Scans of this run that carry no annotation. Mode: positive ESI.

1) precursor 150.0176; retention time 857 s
strong (>30%): 150.0167 132.1019 121.0409 112.0290 128.9711 93.0210 128.0257 99.0440 146.0337 104.0058 114.0868 140.0631 127.9403 122.0192 127.0180
medium (5-30%): 127.9865 131.9991 135.1015 76.9561 131.9218

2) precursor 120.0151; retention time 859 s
strong (>30%): 120.0139
medium (5-30%): 107.0065 111.0113 106.9846 86.9512 100.9705 104.0100
weak (<5%): 98.0016 114.9806 106.0436 116.9594

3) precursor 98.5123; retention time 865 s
strong (>30%): 87.0040 96.0100
medium (5-30%): 86.0060 86.9778

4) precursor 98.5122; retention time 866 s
strong (>30%): 96.0103 87.0045
medium (5-30%): 86.0074

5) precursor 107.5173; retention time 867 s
strong (>30%): 104.5290 93.0193
medium (5-30%): 97.5143 99.4439 98.5111 96.5113 105.0317 87.0033 105.5336

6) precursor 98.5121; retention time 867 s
strong (>30%): 87.0049 96.0089 77.9997 86.0038
medium (5-30%): 85.9850

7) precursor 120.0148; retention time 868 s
strong (>30%): 120.0159
medium (5-30%): 108.0146 98.0029 74.9521 106.9956 100.9669 116.9686 107.9518 108.9609

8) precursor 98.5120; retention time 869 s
strong (>30%): 96.0083 87.0030
medium (5-30%): 95.0083

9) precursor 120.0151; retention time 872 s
strong (>30%): 120.0158 101.0093
medium (5-30%): 116.9661 105.0095

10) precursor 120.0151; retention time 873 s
strong (>30%): 120.0147
medium (5-30%): 111.0098 88.9688 95.0009 105.0075 99.0147 110.0168 108.0138 93.0165 86.9989 100.9524 116.9625 113.9652
weak (<5%): 74.9430 102.0685

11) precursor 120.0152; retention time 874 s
strong (>30%): 120.0145 111.0082
medium (5-30%): 102.9701 93.0210 118.0845 84.0152 116.9631

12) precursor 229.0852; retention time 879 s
strong (>30%): 204.9680 229.0843 186.9541 175.0373 163.9447 181.9500
medium (5-30%): 163.9671 187.0401 131.0504 132.9920 135.9467 128.9492 126.9925 156.9993 187.0771 213.1117 105.0447 181.9817 207.0260 211.0892 138.9882 157.9716

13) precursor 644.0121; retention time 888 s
strong (>30%): 644.0053
medium (5-30%): 381.9533 538.2887 412.1591 468.1787 549.3497 249.1488 389.1562 539.8826 622.0375 167.0294 476.9059 340.0313 512.8602 453.9014 470.9197 580.6278 611.7684 206.9951 455.9615 614.7244 456.3349

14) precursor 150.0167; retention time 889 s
strong (>30%): 150.0200 114.0950 146.0143 104.0347 131.0015 132.0011 105.0339
medium (5-30%): 116.9633 128.0150 140.9520 93.0539

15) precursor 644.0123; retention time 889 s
strong (>30%): 644.0092
medium (5-30%): 459.8004 338.8377 507.1943 638.1752 409.8248 520.9975 184.9866 450.1767 524.8858 480.4438 526.5146 554.8703 597.3546 372.3023 468.3605 185.9820 328.0692 569.9274 311.9227 426.8771 477.9081

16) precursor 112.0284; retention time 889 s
strong (>30%): 112.0293
medium (5-30%): 93.0187 75.0096 101.0110 100.0305 84.0153 106.9616 106.0141 88.0015 90.9465 99.0154 98.9507

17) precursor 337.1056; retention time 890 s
strong (>30%): 337.1026
medium (5-30%): 244.9953 274.9971 238.0192 211.9358 239.0194 215.0121 262.0430 139.9841 292.1224 237.0986 312.9254 220.9871 263.0051 282.9745 131.0036 252.8760 244.9556 260.9760 264.0681 295.0115 233.0088

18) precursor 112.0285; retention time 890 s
strong (>30%): 112.0282 93.0199
medium (5-30%): 99.0185 97.0095 88.0269 80.0144 108.0311 108.9580 84.0144 106.0179
weak (<5%): 90.9481

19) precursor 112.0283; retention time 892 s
strong (>30%): 112.0288
medium (5-30%): 99.0208 93.0197 97.0286 84.0146 88.0225 97.0094 107.0106
weak (<5%): 102.0347 100.0334 106.0293

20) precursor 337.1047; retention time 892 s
strong (>30%): 337.1093
medium (5-30%): 307.0696 182.9490 214.9370 151.0141 239.0163 216.9272 295.0676 149.0134 266.9978 267.0377 160.9566 198.9746 263.0042 107.0809 184.9521 196.9337 291.9619 167.9757 206.9330 236.8806 263.0701

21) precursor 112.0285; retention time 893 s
strong (>30%): 112.0282 93.0193 99.0205
medium (5-30%): 84.0131 97.0090 81.0104 106.0210 75.0438 88.0232 90.9497
weak (<5%): 109.0189 98.9877

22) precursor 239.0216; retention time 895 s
strong (>30%): 239.0194 177.9928 208.0047
medium (5-30%): 216.9800 165.9926 189.9977 211.9441 146.9707 164.9822 234.9903 221.9899 159.9714 179.0082 201.9975 123.1194 219.0126 170.9702 121.0345 171.9256 179.0479 219.9496 169.9805

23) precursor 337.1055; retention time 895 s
strong (>30%): 337.1057
medium (5-30%): 164.9848 291.0259 277.1877 249.0132 149.0136 328.9114 75.0458 200.9567 266.8930 120.9645 175.0763 335.2301 185.9960 315.3334 130.9936 256.8354 267.8309 172.9751 182.9352 158.9808 206.9954

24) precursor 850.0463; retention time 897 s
strong (>30%): 808.0042 850.0483 808.9994
medium (5-30%): 635.9690 563.9805 292.7422 675.9926 543.9703 154.9964 153.9891 655.9763 675.9690 695.9762 564.9667 695.8836 357.9621 583.9808 243.9081 523.9605 298.9383 426.7894 411.8725

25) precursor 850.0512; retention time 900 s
strong (>30%): 807.9977 850.0524
medium (5-30%): 563.9602 675.9841 543.9828 655.9723 524.9811 583.9781 543.9445 808.9861 808.9332 766.5000 431.9420 290.9147 319.9309 451.9520 359.9470 237.9757 340.9337 388.9906 694.0246
weak (<5%): 439.9972

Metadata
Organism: Mus musculus
Mass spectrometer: maXis
Material: liver
Treatment: poly I:C, no Streptococcus
Data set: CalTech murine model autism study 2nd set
